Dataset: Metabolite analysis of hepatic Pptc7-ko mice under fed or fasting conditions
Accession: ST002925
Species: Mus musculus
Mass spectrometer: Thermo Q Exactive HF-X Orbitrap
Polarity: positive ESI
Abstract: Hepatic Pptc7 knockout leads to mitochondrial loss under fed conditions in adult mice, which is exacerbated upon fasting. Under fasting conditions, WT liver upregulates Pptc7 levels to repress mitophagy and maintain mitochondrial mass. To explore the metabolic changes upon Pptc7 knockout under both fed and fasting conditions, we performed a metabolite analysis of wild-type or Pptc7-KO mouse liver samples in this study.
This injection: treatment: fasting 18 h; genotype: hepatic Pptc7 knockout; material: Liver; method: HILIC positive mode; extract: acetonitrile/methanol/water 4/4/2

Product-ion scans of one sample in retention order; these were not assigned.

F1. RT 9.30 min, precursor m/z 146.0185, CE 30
strong (>30%): 62.9967 104.9924

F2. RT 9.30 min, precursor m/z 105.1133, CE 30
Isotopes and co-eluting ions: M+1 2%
strong (>30%): 105.1107
medium (5-30%): 60.0814 61.0848
weak (<5%): 58.0658 59.0691

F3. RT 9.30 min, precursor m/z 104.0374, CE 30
strong (>30%): 60.0814
medium (5-30%): 58.0658
weak (<5%): 59.0736

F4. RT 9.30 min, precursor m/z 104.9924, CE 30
strong (>30%): 60.0814 61.0848
medium (5-30%): 58.0658 59.0691

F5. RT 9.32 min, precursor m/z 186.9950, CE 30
strong (>30%): 104.9926

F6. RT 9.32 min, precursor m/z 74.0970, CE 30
strong (>30%): 74.0970
medium (5-30%): 58.0658 59.0736
weak (<5%): 56.0501 57.0341

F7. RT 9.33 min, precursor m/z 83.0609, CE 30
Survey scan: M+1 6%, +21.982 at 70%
strong (>30%): 83.0609
medium (5-30%): 56.0501
weak (<5%): 77.0275

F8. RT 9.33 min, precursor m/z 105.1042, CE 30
strong (>30%): 60.0814 61.0848
medium (5-30%): 59.0691 61.0785
weak (<5%): 58.0657

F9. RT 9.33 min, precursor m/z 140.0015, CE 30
strong (>30%): 74.0970 96.0788 98.9757
medium (5-30%): 114.0892 116.9860
weak (<5%): 53.0004 64.0164 80.9950 81.0553 140.0017

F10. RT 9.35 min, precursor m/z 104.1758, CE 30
strong (>30%): 60.0815
medium (5-30%): 58.0658
weak (<5%): 59.0736

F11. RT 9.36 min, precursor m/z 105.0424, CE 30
strong (>30%): 60.0814 61.0848
medium (5-30%): 58.0657 59.0690

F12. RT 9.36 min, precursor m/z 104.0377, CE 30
strong (>30%): 60.0814
medium (5-30%): 58.0657
weak (<5%): 59.0736

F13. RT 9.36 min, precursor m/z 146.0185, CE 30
strong (>30%): 99.8841

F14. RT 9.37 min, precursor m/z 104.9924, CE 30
strong (>30%): 60.0814 61.0848
medium (5-30%): 58.0657 59.0691

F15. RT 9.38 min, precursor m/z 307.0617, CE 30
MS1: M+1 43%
strong (>30%): 226.0447 262.0316 285.0466
medium (5-30%): 76.0222 80.9482 104.9927 107.9668 162.0218 179.0480 226.0107 233.0585 244.0209 261.0298 267.0468

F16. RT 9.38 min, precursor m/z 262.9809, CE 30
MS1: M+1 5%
strong (>30%): 104.9926
medium (5-30%): 143.0188 161.0293 184.0453 203.0397
weak (<5%): 180.9781

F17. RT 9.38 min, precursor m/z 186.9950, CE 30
strong (>30%): 104.9926 113.0000

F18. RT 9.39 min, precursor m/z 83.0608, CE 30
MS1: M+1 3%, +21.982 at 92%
strong (>30%): 83.0608
weak (<5%): 56.0501

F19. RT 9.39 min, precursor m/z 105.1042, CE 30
strong (>30%): 60.0814 61.0847
medium (5-30%): 58.0657 59.0691

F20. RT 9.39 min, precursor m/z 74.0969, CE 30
strong (>30%): 74.0970
medium (5-30%): 58.0658 59.0736
weak (<5%): 56.0501 57.0341

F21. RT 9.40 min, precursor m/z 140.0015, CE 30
strong (>30%): 74.0970 96.0787 98.9757
medium (5-30%): 114.0891 116.9860 140.0017
weak (<5%): 64.0165 80.9952

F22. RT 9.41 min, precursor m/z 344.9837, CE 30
strong (>30%): 104.9926
medium (5-30%): 262.9810
weak (<5%): 180.9780

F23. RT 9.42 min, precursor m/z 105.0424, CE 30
strong (>30%): 60.0814 61.0848
medium (5-30%): 58.0657 59.0691

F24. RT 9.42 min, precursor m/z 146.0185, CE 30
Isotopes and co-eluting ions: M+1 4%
strong (>30%): 57.5596 58.7457 63.6745 63.7741 65.5241 69.2771 70.9884 75.4507 82.7743 83.1851 93.4285 94.8500 95.6934

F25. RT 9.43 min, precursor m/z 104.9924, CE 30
strong (>30%): 60.0814 61.0848
medium (5-30%): 58.0657 59.0691

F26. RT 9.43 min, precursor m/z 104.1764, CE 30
strong (>30%): 60.0814
medium (5-30%): 58.0657
weak (<5%): 59.0736

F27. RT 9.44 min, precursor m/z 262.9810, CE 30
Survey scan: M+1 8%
strong (>30%): 104.9926
medium (5-30%): 161.0293
weak (<5%): 143.0188 180.9781 184.0453 203.0396

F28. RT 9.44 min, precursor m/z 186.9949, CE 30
strong (>30%): 104.9926
medium (5-30%): 113.0000

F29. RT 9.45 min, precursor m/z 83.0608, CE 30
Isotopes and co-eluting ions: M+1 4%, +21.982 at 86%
strong (>30%): 83.0609
weak (<5%): 55.0298 56.0501 59.9651

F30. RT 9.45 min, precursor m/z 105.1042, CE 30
strong (>30%): 60.0814 61.0848
medium (5-30%): 59.0691
weak (<5%): 58.0657

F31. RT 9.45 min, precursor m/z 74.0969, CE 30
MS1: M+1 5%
strong (>30%): 74.0970
medium (5-30%): 58.0658 59.0736
weak (<5%): 56.0501 57.0341

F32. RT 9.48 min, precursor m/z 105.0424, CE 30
strong (>30%): 60.0814 61.0848
medium (5-30%): 58.0657 59.0691

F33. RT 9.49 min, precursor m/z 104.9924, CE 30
strong (>30%): 60.0814 61.0847
medium (5-30%): 58.0657 59.0691

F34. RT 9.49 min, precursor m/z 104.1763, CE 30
strong (>30%): 60.0815
medium (5-30%): 58.0658
weak (<5%): 59.0736

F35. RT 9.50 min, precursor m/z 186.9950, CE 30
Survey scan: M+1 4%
strong (>30%): 104.9927
medium (5-30%): 113.0000

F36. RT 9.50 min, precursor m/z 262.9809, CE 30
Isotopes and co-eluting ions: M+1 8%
strong (>30%): 104.9927
weak (<5%): 180.9781

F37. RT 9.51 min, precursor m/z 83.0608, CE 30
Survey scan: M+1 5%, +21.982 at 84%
strong (>30%): 83.0608
weak (<5%): 56.0501

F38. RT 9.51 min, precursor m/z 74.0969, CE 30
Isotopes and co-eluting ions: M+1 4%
strong (>30%): 74.0970
medium (5-30%): 58.0658 59.0736
weak (<5%): 56.0501 57.0341

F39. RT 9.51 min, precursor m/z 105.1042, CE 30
strong (>30%): 60.0814 61.0848
medium (5-30%): 58.0657 59.0691

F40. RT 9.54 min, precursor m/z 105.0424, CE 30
strong (>30%): 60.0814 61.0848
medium (5-30%): 58.0657 59.0691 61.0784

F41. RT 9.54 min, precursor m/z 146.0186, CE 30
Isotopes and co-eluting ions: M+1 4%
strong (>30%): 51.9305 78.0509 121.1200

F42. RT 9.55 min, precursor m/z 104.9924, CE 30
strong (>30%): 60.0814 61.0848
medium (5-30%): 58.0657 59.0691

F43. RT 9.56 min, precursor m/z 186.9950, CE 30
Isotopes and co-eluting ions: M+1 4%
strong (>30%): 104.9926

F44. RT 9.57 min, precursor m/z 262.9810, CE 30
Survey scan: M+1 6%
strong (>30%): 104.9926

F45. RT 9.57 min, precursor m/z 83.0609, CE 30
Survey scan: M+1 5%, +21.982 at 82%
strong (>30%): 83.0609
weak (<5%): 55.0548 56.0501

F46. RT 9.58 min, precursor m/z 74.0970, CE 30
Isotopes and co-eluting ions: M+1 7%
strong (>30%): 74.0970
medium (5-30%): 58.0658
weak (<5%): 56.0501 57.0341 57.0453 59.0736

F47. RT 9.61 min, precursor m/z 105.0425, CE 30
strong (>30%): 60.0814 61.0848
medium (5-30%): 58.0657 59.0691

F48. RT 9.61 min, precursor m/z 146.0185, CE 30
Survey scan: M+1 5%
strong (>30%): 52.0057 100.0758 104.9924 128.0708

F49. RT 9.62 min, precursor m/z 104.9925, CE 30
strong (>30%): 60.0814 61.0848
medium (5-30%): 58.0658 59.0691

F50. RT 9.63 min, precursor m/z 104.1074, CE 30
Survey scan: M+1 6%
strong (>30%): 104.1073
medium (5-30%): 60.0814
weak (<5%): 58.0657 59.0735

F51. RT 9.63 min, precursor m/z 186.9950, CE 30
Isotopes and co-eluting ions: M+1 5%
strong (>30%): 104.9926

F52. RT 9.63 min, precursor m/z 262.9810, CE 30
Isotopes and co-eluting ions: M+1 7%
strong (>30%): 104.9926

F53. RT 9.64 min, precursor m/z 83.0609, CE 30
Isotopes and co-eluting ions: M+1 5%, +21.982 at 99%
strong (>30%): 83.0609
weak (<5%): 56.0501

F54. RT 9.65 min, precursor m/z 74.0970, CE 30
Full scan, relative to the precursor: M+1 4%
strong (>30%): 74.0971
weak (<5%): 56.0501 57.0342 57.0453 58.0658 59.0736

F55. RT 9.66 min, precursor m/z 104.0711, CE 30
strong (>30%): 60.0814
medium (5-30%): 58.0657
weak (<5%): 59.0736

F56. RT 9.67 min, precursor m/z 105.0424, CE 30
strong (>30%): 60.0814 61.0848
medium (5-30%): 58.0657 59.0691

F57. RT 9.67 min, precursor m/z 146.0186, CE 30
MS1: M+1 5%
strong (>30%): 53.0389 87.0446 91.1218 104.9925 135.8197

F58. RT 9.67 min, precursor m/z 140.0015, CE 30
strong (>30%): 74.0970 98.9757
medium (5-30%): 96.0787 114.0890 116.9860 140.0017
weak (<5%): 64.0163 80.9951 134.9964

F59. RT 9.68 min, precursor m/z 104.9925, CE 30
strong (>30%): 60.0814 61.0848
medium (5-30%): 58.0657 59.0691
weak (<5%): 59.0736

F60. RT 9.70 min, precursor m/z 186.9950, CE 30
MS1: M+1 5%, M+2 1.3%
strong (>30%): 104.9927

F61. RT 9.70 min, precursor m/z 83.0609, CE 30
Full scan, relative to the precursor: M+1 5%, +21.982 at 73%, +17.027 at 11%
strong (>30%): 83.0609
weak (<5%): 55.0298 56.0502

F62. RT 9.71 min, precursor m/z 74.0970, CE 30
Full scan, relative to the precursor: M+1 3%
strong (>30%): 74.0970
weak (<5%): 56.0501 57.0342 57.0454 58.0658 59.0736

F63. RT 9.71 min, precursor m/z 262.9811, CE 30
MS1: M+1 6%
strong (>30%): 104.9926
weak (<5%): 85.0288 86.0322

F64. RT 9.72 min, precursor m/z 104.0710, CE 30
strong (>30%): 58.0658 60.0815
medium (5-30%): 104.0710
weak (<5%): 59.0736

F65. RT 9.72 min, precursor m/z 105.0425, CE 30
strong (>30%): 59.0691 60.0814 61.0848
medium (5-30%): 58.0658
weak (<5%): 105.0393

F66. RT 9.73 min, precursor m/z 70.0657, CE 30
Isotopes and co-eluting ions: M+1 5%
strong (>30%): 70.0658
weak (<5%): 68.0501

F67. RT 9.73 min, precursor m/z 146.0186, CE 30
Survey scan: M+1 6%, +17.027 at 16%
strong (>30%): 87.0446 92.1179 93.8668

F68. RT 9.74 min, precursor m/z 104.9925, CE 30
strong (>30%): 59.0691 60.0814 61.0848
medium (5-30%): 58.0657

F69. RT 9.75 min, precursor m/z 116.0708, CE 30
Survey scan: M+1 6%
strong (>30%): 70.0657 116.0707

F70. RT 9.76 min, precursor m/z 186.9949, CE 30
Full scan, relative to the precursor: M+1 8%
strong (>30%): 104.9926

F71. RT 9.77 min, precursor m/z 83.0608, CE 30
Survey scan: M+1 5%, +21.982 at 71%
strong (>30%): 83.0609
weak (<5%): 56.0501

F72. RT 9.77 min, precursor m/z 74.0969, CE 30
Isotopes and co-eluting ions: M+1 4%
strong (>30%): 74.0971
weak (<5%): 56.0502 57.0341 57.0454 58.0658 59.0736

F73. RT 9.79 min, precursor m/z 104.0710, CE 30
strong (>30%): 60.0814
medium (5-30%): 58.0658
weak (<5%): 59.0735 104.0709

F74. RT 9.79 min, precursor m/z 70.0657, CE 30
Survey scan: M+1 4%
strong (>30%): 70.0658
weak (<5%): 68.0501

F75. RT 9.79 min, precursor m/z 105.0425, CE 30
strong (>30%): 60.0814 61.0848
medium (5-30%): 58.0658 59.0691

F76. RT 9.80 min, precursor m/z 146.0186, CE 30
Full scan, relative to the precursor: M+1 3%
strong (>30%): 55.0548 68.9595 87.0913 100.0758

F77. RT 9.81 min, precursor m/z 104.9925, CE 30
strong (>30%): 60.0814 61.0848
medium (5-30%): 58.0658 59.0691

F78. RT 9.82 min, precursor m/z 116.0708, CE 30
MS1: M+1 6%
strong (>30%): 70.0657
medium (5-30%): 116.0707

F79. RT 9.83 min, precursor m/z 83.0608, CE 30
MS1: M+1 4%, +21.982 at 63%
strong (>30%): 83.0608
weak (<5%): 55.0297 56.0501

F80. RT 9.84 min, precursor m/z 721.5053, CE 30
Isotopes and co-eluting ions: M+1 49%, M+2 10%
strong (>30%): 59.0610
weak (<5%): 146.9815

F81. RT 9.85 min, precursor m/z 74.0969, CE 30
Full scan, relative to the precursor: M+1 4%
strong (>30%): 74.0970
weak (<5%): 56.0501 57.0341 57.0454 58.0658 59.0736

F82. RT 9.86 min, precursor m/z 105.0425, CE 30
strong (>30%): 60.0814 61.0848
medium (5-30%): 58.0657 59.0691

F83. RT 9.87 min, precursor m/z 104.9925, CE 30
strong (>30%): 60.0814 61.0848
medium (5-30%): 58.0657 59.0691

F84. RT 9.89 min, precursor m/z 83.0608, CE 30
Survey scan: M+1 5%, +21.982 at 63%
strong (>30%): 83.0609
weak (<5%): 56.0501

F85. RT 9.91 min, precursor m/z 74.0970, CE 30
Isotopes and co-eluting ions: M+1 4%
strong (>30%): 74.0970
weak (<5%): 56.0501 57.0341 57.0454 58.0658 59.0736

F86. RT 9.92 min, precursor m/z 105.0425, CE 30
strong (>30%): 60.0814 61.0848
medium (5-30%): 58.0657 59.0691

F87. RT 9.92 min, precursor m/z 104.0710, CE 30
strong (>30%): 60.0814
medium (5-30%): 58.0658
weak (<5%): 59.0736

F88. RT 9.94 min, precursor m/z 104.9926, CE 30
strong (>30%): 60.0814 61.0848
medium (5-30%): 58.0658 59.0691

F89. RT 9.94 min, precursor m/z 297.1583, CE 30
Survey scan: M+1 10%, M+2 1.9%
strong (>30%): 59.0611 239.1056

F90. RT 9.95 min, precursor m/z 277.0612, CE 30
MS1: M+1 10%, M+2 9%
strong (>30%): 277.0616

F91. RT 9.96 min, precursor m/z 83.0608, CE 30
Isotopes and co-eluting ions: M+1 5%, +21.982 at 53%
strong (>30%): 83.0609
weak (<5%): 55.0548 56.0501
